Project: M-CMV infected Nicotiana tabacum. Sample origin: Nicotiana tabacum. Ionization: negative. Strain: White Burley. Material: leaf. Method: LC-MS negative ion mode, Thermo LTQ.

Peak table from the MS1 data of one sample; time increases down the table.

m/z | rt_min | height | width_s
236.5 | 1.79 | 1.6e3 | 4
335.1 | 1.79 | 1.2e3 | 2
343.0 | 1.80 | 3.4e3 | 2
262.3 | 1.80 | 1.6e3 | 2
329.1 | 1.80 | 8.1e2 | 7
370.3 | 1.80 | 7.6e2 | 3
377.2 | 1.80 | 7.2e2 | 6
317.1 | 1.81 | 3.2e3 | 3
258.2 | 1.81 | 1.8e3 | 2
343.2 | 1.81 | 1.6e3 | 4
361.2 | 1.81 | 9.4e2 | 2
316.3 | 1.81 | 8.8e2 | 2
347.1 | 1.81 | 7.9e2 | 3
291.0 | 1.81 | 7.7e2 | 5
389.0 | 1.81 | 7.4e2 | 6
371.1 | 1.81 | 7.0e2 | 6
287.1 | 1.82 | 1.6e3 | 2
317.4 | 1.82 | 1.4e3 | 9
323.3 | 1.83 | 7.1e2 | 9
111.2 | 1.84 | 3.2e3 | 24
274.1 | 1.84 | 7.0e2 | 4
363.1 | 1.85 | 8.1e2 | 3
381.2 | 1.86 | 1.3e3 | 2
206.3 | 1.87 | 1.0e3 | 6
284.4 | 1.88 | 3.3e3 | 2
329.2 | 1.88 | 1.2e3 | 2
504.3 | 1.88 | 5.1e3 | 2
285.0 | 1.88 | 3.3e3 | 2
232.1 | 1.88 | 2.3e3 | 4
311.1 | 1.88 | 1.8e3 | 3
303.1 | 1.88 | 1.2e3 | 4
434.3 | 1.88 | 7.9e2 | 5
304.0 | 1.88 | 7.5e2 | 2
345.1 | 1.89 | 1.7e3 | 4
96.3 | 1.89 | 1.4e3 | 5
405.2 | 1.89 | 9.6e2 | 2
180.1 | 1.91 | 3.8e3 | 2
244.0 | 1.91 | 3.2e3 | 2
385.2 | 1.91 | 2.8e3 | 2
433.1 | 1.91 | 2.4e3 | 3
